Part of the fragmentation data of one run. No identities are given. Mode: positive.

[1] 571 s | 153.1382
153.1405/100 135.0575/29

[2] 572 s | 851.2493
355.0710/100 281.0502/65 356.0678/34 371.0972/32 445.1105/25 299.0615/22 341.0096/20 285.0065/19 282.0569/19 849.6175/19

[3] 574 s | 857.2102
857.2039/100 855.1982/53 287.0009/24 802.5687/23 343.0177/21 814.5214/21 497.3164/18 158.1162/18 255.0495/18 613.9587/18

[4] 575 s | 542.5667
542.5635/100 540.5439/21 228.1221/9 427.8209/8 207.1008/6 298.3541/5 299.3118/4 539.5894/4 229.1035/3 540.0197/3

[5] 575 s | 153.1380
153.1399/100 109.0729/11

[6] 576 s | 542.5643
542.5657/100 540.5584/10 298.3535/8 290.2864/7 262.0521/6 228.1230/6 230.9662/6 195.0719/5 441.9707/4 509.1814/3

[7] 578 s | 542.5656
542.5641/100 290.2859/11 539.6044/10 228.1152/8 298.3442/6 175.1332/5 190.0638/5 228.1985/5 299.3475/5 540.5604/5

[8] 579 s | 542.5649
542.5666/100 540.5673/12 228.1161/6 288.0703/5 290.2866/5 245.1374/4 499.2758/4 291.2952/4 369.8669/4 336.8912/3

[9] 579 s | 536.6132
536.6117/100 282.2770/13 205.0440/7 298.3481/6 252.9744/5 340.0898/5 229.1067/5 450.8559/4 253.0482/4 281.3034/4

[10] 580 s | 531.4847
531.4869/100 228.1234/40 215.0902/32 331.1735/31 528.5487/30 276.2628/26 308.0775/17 529.3794/14 474.3473/14 529.5495/14

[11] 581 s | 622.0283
622.0247/100 267.9384/51 228.1199/43 411.9846/38 561.5652/35 581.5858/33 319.9297/29 564.6618/27 477.9934/27 282.2732/25

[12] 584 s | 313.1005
228.1154/100 139.0841/71 254.9898/60 229.1201/54 311.2591/40 272.9677/19

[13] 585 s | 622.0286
622.0233/100 566.6387/32 269.9820/19 620.4415/17 268.9886/15 456.0038/14 475.9955/14 244.9219/13 228.1134/13 567.6233/13

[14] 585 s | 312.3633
312.3642/100 183.9907/24 201.1198/24 168.1015/20 228.1404/10

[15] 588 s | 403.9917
228.1177/100 192.1407/17 345.2007/15 180.8713/13 228.1908/10 401.2891/9 392.9381/4

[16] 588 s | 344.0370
228.1192/100 229.1246/25 167.0443/13 269.1520/12 286.9819/10 292.9258/8 217.0148/6 321.0110/5 304.7667/4 308.0269/3

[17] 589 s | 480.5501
480.5435/100 228.1199/12 478.5214/10 299.3531/9 297.0743/7 457.9622/7 426.3109/7 298.3415/6 246.9403/6 396.0885/4

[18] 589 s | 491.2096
228.1200/100 286.0769/29 166.0738/18 288.0778/13 268.3001/13 107.9642/12 270.3239/12 322.9665/11 181.1134/11 283.8396/10

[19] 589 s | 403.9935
228.1169/100 229.1258/54 205.0811/49 154.0472/40 166.0962/28 127.1272/27 217.0812/26 402.1997/26 209.0229/25 200.8528/25

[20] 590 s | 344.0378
228.1210/100 229.1210/18 227.0873/15 342.2768/14 327.2064/14 80.9478/11 154.1192/10 269.1443/10 228.0847/8 198.8564/8

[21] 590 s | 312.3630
312.3636/100 228.1192/78 295.2181/13 242.1406/12 243.1498/9 272.9725/8 310.3109/7 196.9318/7 94.8670/3

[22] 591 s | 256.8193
80.9485/100 82.9462/40 255.2466/30 142.9008/19 255.0598/19 199.1583/17 255.1336/16 141.8428/12 256.8207/12 138.9079/8

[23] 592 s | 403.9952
228.1186/100 229.1287/38 344.1368/23 401.2971/13 367.1118/13 269.1217/13 210.8862/12 336.9029/11 281.8359/11 402.2339/10

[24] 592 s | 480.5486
480.5533/100 228.1237/26 478.5376/19 298.3444/14 281.1701/8 229.1255/7 439.3172/6 326.3781/6 279.9283/5 451.2384/5

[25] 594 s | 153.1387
153.1396/100 111.0983/9

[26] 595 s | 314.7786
198.8595/100 80.9482/62 82.9433/34 189.0853/26 228.1117/23 242.1040/21 234.9159/20 313.2527/20 210.1972/19 312.3206/17

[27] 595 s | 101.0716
101.0714/100

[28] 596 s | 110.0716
110.0710/100 109.0757/21

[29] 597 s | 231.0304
171.9923/100 148.9791/26 158.9715/23 231.0280/18 190.1418/9 149.9451/9 108.0607/8 204.0144/7 229.1623/7 212.1131/7

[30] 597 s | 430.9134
226.9510/100 158.9621/23 309.0838/17 90.9791/13 369.2988/12 321.1098/11 412.0663/11 256.0435/11 330.1811/10 364.1393/10

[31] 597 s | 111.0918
111.0924/100 99.0167/9 90.0073/6 91.0974/4 82.9385/3

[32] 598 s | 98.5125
88.0059/100 87.0050/90 84.9934/55 91.0084/54 77.9988/40 90.0050/37

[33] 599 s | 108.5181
98.0134/100 96.0112/46 78.0001/42 89.0074/38 86.0062/31 87.0053/31 82.9623/26 97.9514/18 85.9445/17 98.0860/14

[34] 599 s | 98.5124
88.0035/100 87.0042/89 77.9999/67 96.0102/40 88.9997/24 81.9991/21 78.9997/20 83.9948/18 82.9974/15 90.9477/15

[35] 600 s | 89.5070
87.0039/100 77.9993/35 82.9971/32 88.0032/9 78.0200/8 81.9416/7 76.9997/5 86.0060/4 82.9369/3

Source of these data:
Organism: Homo sapiens
Acquired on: maXis
Preparation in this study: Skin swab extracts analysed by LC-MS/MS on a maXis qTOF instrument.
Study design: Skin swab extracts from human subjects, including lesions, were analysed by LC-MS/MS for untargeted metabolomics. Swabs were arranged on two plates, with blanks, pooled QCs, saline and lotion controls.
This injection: material: skin swab extract
Study: skin swabs
Keywords: skin swabs, lesions
Repository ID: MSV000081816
